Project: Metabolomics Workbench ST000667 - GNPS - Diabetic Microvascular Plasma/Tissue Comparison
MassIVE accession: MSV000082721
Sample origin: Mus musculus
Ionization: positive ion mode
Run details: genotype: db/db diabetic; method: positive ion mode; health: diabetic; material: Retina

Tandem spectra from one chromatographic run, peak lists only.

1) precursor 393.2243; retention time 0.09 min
strong (>30%): 149.0127 271.9207 272.9285 332.9376 374.9184 376.2363
medium (5-30%): 128.9501 195.0241 216.9322 232.9720 234.9574 270.9068 286.9050 286.9587 288.8817 288.9656 289.9285 290.9482 293.1719 330.8800 333.0155 333.1159 348.9423 351.1258 358.2209 366.8221 374.8446 376.2732

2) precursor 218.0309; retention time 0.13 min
strong (>30%): 98.9699
medium (5-30%): 116.9790 139.9947 158.0031 158.9871 159.0247 176.9968 200.0485
weak (<5%): 56.9640 71.9500 83.0443 117.0138 129.0482 140.0301 158.0391 183.0929 200.0121 201.0976

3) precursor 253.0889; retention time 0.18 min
strong (>30%): 59.0629 116.9683 195.0353
medium (5-30%): 134.9788 253.0898
weak (<5%): 88.9374 114.9525 152.9891

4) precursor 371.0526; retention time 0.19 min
strong (>30%): 195.0356 232.9789 250.9885 371.0523
medium (5-30%): 59.0614 116.9683 134.9744 222.9849 240.9503 264.9290 293.0017 310.9807 329.0063
weak (<5%): 146.8656 146.8736 148.8869 182.8387 210.9004 222.9122 308.9196 310.9683 311.0295 353.0211

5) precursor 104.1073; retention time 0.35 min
strong (>30%): 60.0797 104.1034
medium (5-30%): 58.0637
weak (<5%): 56.0472 59.0743 69.0346 87.0417

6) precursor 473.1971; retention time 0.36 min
strong (>30%): 112.8964 292.8752 473.1996
medium (5-30%): 136.9397 218.9421 234.9158 276.9024 308.8435 316.9193 361.0670
weak (<5%): 114.8936 210.8715 249.0987 264.7502 338.6870 359.0705 363.0650 390.8493

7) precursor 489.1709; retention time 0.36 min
strong (>30%): 112.8956 292.8750 489.1712
medium (5-30%): 136.9395 210.8730 218.9422 234.9164 308.8503 316.9198 332.8937 390.8524
weak (<5%): 114.8922 166.9515 262.7581 324.8786 414.8875 417.9841

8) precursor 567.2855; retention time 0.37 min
strong (>30%): 112.8963 114.8930 136.9393 155.0697 173.0808 217.1056 294.8715 370.8061 370.8452 466.7896 468.7809
medium (5-30%): 116.8911 210.8717 212.8757 234.9112 270.8287 272.8235 288.7933 292.8759 294.8866 296.8720 308.8533 310.8482 386.7858 389.1804 433.2120 477.2206 550.2521

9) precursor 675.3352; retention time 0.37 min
strong (>30%): 577.2206 675.3378
medium (5-30%): 112.8965 114.8961 136.9388 217.1137 284.8134 292.8801 293.8768 294.8725 433.2040 511.1496 649.2886 666.7670
weak (<5%): 155.0718 186.8315 234.9159 262.7578 270.8296 308.8539 340.6889 373.8340 389.1709 420.6988 447.1921 495.0720 650.2977 673.1763

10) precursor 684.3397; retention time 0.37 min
strong (>30%): 433.2042 649.3091 684.3417
medium (5-30%): 173.0794 217.1086 292.8765 308.8514 389.1842 586.2940 586.8021 605.2781 667.3065
weak (<5%): 114.8991 136.9401 155.0767 218.9447 246.7962 261.1340 316.9235 323.1685 336.6842 338.6912 345.1586 561.2422 624.2269 649.2605 665.1809 667.3375

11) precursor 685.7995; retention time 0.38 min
strong (>30%): 112.8975 136.9398 155.0721 201.9339 234.9210 292.8745 308.8489 316.9197 332.8918 338.6886 433.2007 434.2071 452.2278 587.8137 646.2647 668.2891
medium (5-30%): 111.0432 217.1113 218.9350 284.8059 293.8742 349.8015 434.2371 488.8349 587.2814 632.4006 650.3047 650.3195

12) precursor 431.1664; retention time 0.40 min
strong (>30%): 431.1671
medium (5-30%): 136.9402 234.9168 332.8936

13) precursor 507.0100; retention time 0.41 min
strong (>30%): 507.0105
medium (5-30%): 187.0997 310.8472 395.0464 397.0422
weak (<5%): 112.0991 112.8966 114.8938 136.9387 138.9371 151.1225 172.9769 174.9712 189.0970 210.8736 212.8688 234.9164 236.9147 285.0744 287.0746 308.8480 332.8936 334.8931 348.7858 408.8207 424.7768

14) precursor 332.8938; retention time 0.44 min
strong (>30%): 136.9403 234.9182
medium (5-30%): 332.8946
weak (<5%): 176.8791 272.9487

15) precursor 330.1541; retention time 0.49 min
strong (>30%): 330.1576
medium (5-30%): 91.0549 149.0237 205.0858 217.0178 313.1450
weak (<5%): 93.0712 98.9801 135.0837 179.0648 201.1674 205.1604 207.0751 209.1125 239.0663 270.1219 277.2138 295.1857 295.2204 295.2410 313.1941 315.1674

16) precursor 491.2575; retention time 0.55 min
strong (>30%): 409.1620 491.2634
medium (5-30%): 59.0636 430.1160 474.1530
weak (<5%): 115.0956 297.1412 392.9156 409.1398 409.9607 415.2198 416.5032 425.1379 431.1222 431.1492 432.8785

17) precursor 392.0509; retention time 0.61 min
strong (>30%): 374.2423
medium (5-30%): 172.9741 318.1866 375.2472 376.2599
weak (<5%): 271.9597 275.1787 359.2293 375.1094

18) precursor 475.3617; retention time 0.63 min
strong (>30%): 376.2578 475.3629
medium (5-30%): 59.0633 100.1133 415.2114
weak (<5%): 60.0664 293.1839 302.1904 363.1782 433.2073 473.8258

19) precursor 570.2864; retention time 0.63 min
strong (>30%): 195.0353 570.2844
medium (5-30%): 116.9685
weak (<5%): 134.9783 376.2553

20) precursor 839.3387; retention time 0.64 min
strong (>30%): 453.1662
medium (5-30%): 425.1340 839.3340

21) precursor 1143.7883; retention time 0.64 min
strong (>30%): 376.2594 393.2860 768.5355
medium (5-30%): 751.5091 1143.7871

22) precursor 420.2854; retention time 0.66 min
strong (>30%): 252.1720 336.2280 420.2828
medium (5-30%): 57.0728 119.0524 223.1290 223.1417 224.1414 265.1057 283.1152 291.0853 308.1968 374.2519 402.2721 403.2747
weak (<5%): 59.0629 252.1965 301.1931 307.1868 313.0059 336.2564 375.2388 403.1718

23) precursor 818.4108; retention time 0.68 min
strong (>30%): 415.2090 432.2345
medium (5-30%): 119.0863 387.1788 404.2039 442.2567 443.2536
weak (<5%): 135.0812 281.1372 434.3043

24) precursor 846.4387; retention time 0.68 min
strong (>30%): 415.2100 432.2370
medium (5-30%): 119.0858 281.1365 846.4377
weak (<5%): 135.0804

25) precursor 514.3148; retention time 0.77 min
strong (>30%): 454.8673 514.3165
medium (5-30%): 100.1136 119.0868 230.2456 415.2066 452.8606 453.8707 454.1890
weak (<5%): 83.0907 123.0929 135.0864 147.0590 173.0828 219.1014 272.9337 281.1321 320.2363 379.8836 391.9743 414.2162 416.2066 416.2716 497.2043

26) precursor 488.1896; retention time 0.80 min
strong (>30%): 385.0865 471.1637
medium (5-30%): 59.0630 149.0215 193.0480 217.0828 383.1308 403.1036 427.1292 428.8837 488.1910
weak (<5%): 60.0623 208.9438 261.1172 471.1961

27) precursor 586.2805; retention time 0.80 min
strong (>30%): 195.0358 586.2815
medium (5-30%): 116.9682 392.2535
weak (<5%): 134.9785 152.9879 308.1923 374.2354 526.8441 544.8559

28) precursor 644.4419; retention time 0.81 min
strong (>30%): 230.2481 450.3063
medium (5-30%): 195.0339 284.2969 459.2764 534.2705 586.2906
weak (<5%): 59.0615 87.0438 233.1770 414.2261 516.2596 532.2417 532.2613 627.4086 627.4424

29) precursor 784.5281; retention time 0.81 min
strong (>30%): 376.2585 392.2538 393.2870
medium (5-30%): 767.4874 767.5161 784.5308
weak (<5%): 308.1904 349.2754 374.2391 409.2810 414.2236

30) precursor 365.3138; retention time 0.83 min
strong (>30%): 365.3140
medium (5-30%): 123.1179 226.1795 292.2246
weak (<5%): 57.0716 59.0630 81.0715 84.0811 195.0380 222.1453 262.9982 264.2327 301.9491 347.2990 348.2900

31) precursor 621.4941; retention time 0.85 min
strong (>30%): 230.2477 621.4930
medium (5-30%): 434.2538 478.3142
weak (<5%): 212.2377 361.2747 374.2339 392.2469 586.3243

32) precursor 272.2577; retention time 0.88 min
strong (>30%): 100.0774 272.2588
medium (5-30%): 254.2480
weak (<5%): 56.0532 57.0731 70.0675 104.0715

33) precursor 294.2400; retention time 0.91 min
strong (>30%): 221.1171 294.2407
medium (5-30%): 157.0503 161.0967 165.0529 179.1070 195.0372 203.1087 277.1814
weak (<5%): 57.0724 111.0469 126.0543 128.0580 133.1046 137.0582 138.9997 175.1117 193.1219 277.1263 277.2208

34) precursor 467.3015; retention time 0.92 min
strong (>30%): 272.2582 273.2618
weak (<5%): 100.0773 255.2515

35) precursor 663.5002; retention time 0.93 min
strong (>30%): 272.2570 663.4996
medium (5-30%): 273.1710
weak (<5%): 100.0785 255.1566 275.2666 401.2236

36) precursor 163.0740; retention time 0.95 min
strong (>30%): 77.0409 105.0351 163.0765
medium (5-30%): 50.0192 51.0251 145.0636 147.0848
weak (<5%): 53.0449 105.0609 117.0653

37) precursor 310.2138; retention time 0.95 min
strong (>30%): 293.1750 310.2125
medium (5-30%): 91.0571 117.0713 183.1150 201.1281 219.1140 229.1180 293.2091
weak (<5%): 87.0462 91.0729 149.0235 157.1062 173.1386 191.1065 195.0495 216.0869 229.1320 233.1566 237.1050

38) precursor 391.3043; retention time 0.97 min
strong (>30%): 149.0235 318.2414 330.9660 374.2494
medium (5-30%): 59.0649 116.9683 117.9710 123.1182 167.0309 167.0395 197.0416 289.1721 330.9210
weak (<5%): 59.0592 71.0881

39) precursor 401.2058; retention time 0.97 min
strong (>30%): 59.0638 401.2083
medium (5-30%): 296.9480 340.9847
weak (<5%): 301.1690

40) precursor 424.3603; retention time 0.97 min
strong (>30%): 230.2454 239.1458 407.2802 407.3348
medium (5-30%): 59.0629 89.0618 133.0878 134.9832 149.0296 195.0358 230.2587 279.1566 325.2944 365.1314

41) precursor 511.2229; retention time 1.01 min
strong (>30%): 434.2557 478.3251 511.2220
medium (5-30%): 119.0835 215.0529 390.9687 393.1408 393.1592 405.2289 433.1804 449.2801
weak (<5%): 91.0510

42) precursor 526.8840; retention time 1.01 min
strong (>30%): 526.8849
medium (5-30%): 93.0113 98.9872 133.0862 168.9934 208.9508 210.9537 320.9232 322.9158 322.9413 324.9139 327.1990
weak (<5%): 75.0022 89.0614 95.0058 112.9791 166.9967 177.1069

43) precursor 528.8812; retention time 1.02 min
strong (>30%): 511.2252
medium (5-30%): 119.0877 210.9563 215.0433 322.9172 393.1466 393.1610 511.3925
weak (<5%): 83.0508 175.0152 208.9476 326.9035 333.1194 416.9291

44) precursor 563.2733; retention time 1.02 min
strong (>30%): 563.2757
medium (5-30%): 59.0636
weak (<5%): 380.8587

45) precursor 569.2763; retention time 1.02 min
strong (>30%): 569.2725
medium (5-30%): 59.0630 489.3109
weak (<5%): 89.0594 133.0875 177.1069 195.0389 209.1149 324.8780 465.1879 486.2244 557.6852 560.3798

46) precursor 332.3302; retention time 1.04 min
strong (>30%): 119.0859 332.3291
medium (5-30%): 91.0555 92.0605 117.0710 149.0238 149.0613 150.0287 151.0299 206.1030 207.0877 212.2382 315.1458
weak (<5%): 67.0568 105.0352 136.1173 185.1234 205.0833 207.0360 223.0596 225.0465 241.0827 251.2374 274.2707 274.2836 300.1579 315.2333 315.2528

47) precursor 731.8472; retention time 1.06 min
strong (>30%): 714.8195
medium (5-30%): 172.9770 282.9447 284.9421 394.9110 731.8455
weak (<5%): 174.9741 392.9106 396.9071 604.8588

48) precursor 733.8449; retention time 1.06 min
strong (>30%): 716.8174
medium (5-30%): 172.9765 284.9431 394.9121 396.9060 733.8428
weak (<5%): 174.9730 282.9433 286.9389 398.9055

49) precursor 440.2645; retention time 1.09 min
strong (>30%): 180.9828 423.3210 440.2667
medium (5-30%): 71.0924 101.0570 133.0884 149.0199 230.9005 256.9709

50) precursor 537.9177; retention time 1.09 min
strong (>30%): 520.8918
medium (5-30%): 93.0106 98.9863 208.9532 318.9211
weak (<5%): 74.9996 167.0019 202.9811 410.9307 537.9100

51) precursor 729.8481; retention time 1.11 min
strong (>30%): 712.8248
medium (5-30%): 172.9764 282.9450 392.9157 394.9121 729.8566
weak (<5%): 284.9411
